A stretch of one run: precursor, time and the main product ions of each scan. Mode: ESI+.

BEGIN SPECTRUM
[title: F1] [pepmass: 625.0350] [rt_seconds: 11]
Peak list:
622.0288 100
623.0316 17
540.0068 12
477.9905 4
558.0168 4
393.9710 2
475.9936 2
455.9871 2
541.0095 2
413.9774 2
415.9738 2
331.9549 1
END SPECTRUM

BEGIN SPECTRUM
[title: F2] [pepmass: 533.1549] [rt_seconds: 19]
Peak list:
191.0385 100
281.0708 95
200.0440 93
272.0661 37
279.0397 35
182.0329 20
362.0981 19
261.0274 19
145.0500 17
127.0383 16
381.0705 16
209.0487 16
441.0913 13
321.0495 13
219.0179 12
85.0277 11
282.0710 10
291.0399 9
399.0816 9
155.0288 9
170.0329 9
249.0297 8
END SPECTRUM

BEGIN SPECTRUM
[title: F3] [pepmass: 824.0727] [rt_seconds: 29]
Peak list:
203.0525 100
644.0092 43
365.1033 17
204.0553 8
645.0151 7
201.0727 5
366.1090 2
479.0517 1
365.0106 1
END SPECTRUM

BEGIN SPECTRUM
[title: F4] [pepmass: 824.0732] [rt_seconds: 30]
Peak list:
203.0530 100
644.0099 59
365.1068 14
645.0151 9
201.0724 9
204.0578 7
366.1142 2
202.0747 2
END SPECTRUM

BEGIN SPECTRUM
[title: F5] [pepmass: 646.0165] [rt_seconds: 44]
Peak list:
644.0096 100
145.0496 8
END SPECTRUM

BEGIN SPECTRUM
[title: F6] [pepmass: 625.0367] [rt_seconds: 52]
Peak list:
622.0287 100
623.0317 18
540.0062 11
477.9892 4
558.0165 3
393.9716 3
475.9945 2
455.9874 2
541.0082 2
415.9734 2
413.9764 1
331.9536 1
END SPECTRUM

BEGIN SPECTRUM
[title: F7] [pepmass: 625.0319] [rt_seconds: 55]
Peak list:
622.0289 100
623.0317 18
540.0065 11
477.9893 5
558.0172 4
475.9938 3
455.9878 2
393.9721 2
413.9776 2
415.9723 2
541.0071 2
331.9554 1
END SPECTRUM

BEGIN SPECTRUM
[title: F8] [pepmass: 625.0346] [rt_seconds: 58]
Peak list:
622.0286 100
623.0320 18
540.0063 12
477.9893 5
558.0179 4
393.9698 3
475.9946 3
455.9879 2
413.9767 2
331.9541 2
415.9738 1
541.0102 1
351.9604 1
END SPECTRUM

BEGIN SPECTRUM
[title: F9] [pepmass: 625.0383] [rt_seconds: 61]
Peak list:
622.0287 100
623.0319 18
540.0065 11
477.9896 4
558.0178 4
475.9943 2
393.9715 2
455.9886 2
541.0081 2
413.9786 2
415.9738 1
331.9539 1
351.9601 1
END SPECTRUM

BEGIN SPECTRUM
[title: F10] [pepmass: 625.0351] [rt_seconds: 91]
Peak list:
622.0286 100
623.0317 17
540.0063 11
477.9903 5
558.0171 4
475.9931 3
393.9692 2
455.9880 2
413.9768 2
541.0084 2
331.9547 1
415.9735 1
END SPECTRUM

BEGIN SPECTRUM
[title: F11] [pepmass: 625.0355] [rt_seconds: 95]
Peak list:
622.0287 100
623.0316 18
540.0063 11
477.9895 4
558.0176 3
475.9939 2
393.9706 2
455.9872 2
541.0095 2
413.9782 1
415.9724 1
331.9537 1
END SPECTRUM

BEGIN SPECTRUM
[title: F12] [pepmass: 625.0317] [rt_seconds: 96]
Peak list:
622.0286 100
623.0309 18
540.0060 11
477.9889 4
558.0158 4
393.9706 3
475.9921 2
455.9877 2
415.9723 2
413.9763 2
541.0088 1
331.9538 1
351.9605 1
END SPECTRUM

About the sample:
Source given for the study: food metagenome
Mass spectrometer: maXis
Study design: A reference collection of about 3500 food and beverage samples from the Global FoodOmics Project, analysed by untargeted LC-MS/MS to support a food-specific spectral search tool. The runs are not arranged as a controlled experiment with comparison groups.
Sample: extract: ethanol; method: C18 RP-UHPLC, Bruker maXis Impact Q-TOF, positive mode LC-MS/MS; material: food and beverage
Project: Global Foodomics dataset 3500
